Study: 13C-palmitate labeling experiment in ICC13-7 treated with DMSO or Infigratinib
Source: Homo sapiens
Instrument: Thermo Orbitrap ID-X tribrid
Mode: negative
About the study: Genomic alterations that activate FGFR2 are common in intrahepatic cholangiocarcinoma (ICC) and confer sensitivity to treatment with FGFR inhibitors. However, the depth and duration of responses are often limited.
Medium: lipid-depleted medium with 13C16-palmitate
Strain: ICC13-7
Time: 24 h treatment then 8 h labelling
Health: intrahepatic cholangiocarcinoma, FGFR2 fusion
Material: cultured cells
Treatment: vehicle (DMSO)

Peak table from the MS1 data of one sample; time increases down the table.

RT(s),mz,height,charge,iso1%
311,127.076,2.0e5,1,10
311,216.854,9.6e4,-,-
311,118.927,8.0e4,-,-
312,122.976,1.5e5,-,-
313,115.040,1.5e6,-,-
313,134.895,4.6e5,-,-
313,117.929,3.6e5,-,-
313,99.926,1.4e5,-,-
313,88.040,8.2e4,-,-
314,115.040,1.1e6,-,-
314,111.020,3.2e5,1,5
314,115.004,2.3e5,-,-
314,130.051,2.0e5,-,-
314,190.054,7.8e4,-,-
315,127.076,2.1e5,1,10
316,180.058,1.3e5,-,-
318,103.040,7.3e5,1,4
318,115.040,1.5e6,-,-
318,188.093,7.9e4,-,-
320,87.009,1.0e6,-,-
320,121.029,1.3e5,-,-
321,136.892,1.3e5,-,-
321,156.052,7.9e4,-,-
321,149.044,7.6e4,-,-
322,147.066,1.2e5,-,-
322,213.078,9.2e4,-,-
323,178.051,3.3e5,-,-
323,111.020,3.2e5,-,-
323,166.018,2.2e5,-,-
323,190.054,1.5e5,1,7
323,186.114,9.8e4,-,-
324,207.069,7.9e5,-,-
324,122.976,2.0e5,-,-
324,88.040,1.5e5,-,-
324,129.019,9.2e4,-,-
325,115.004,2.5e5,-,-
325,193.054,1.6e5,-,-
327,186.114,1.1e5,1,12
327,130.051,2.9e5,-,-
327,111.020,2.9e5,-,-
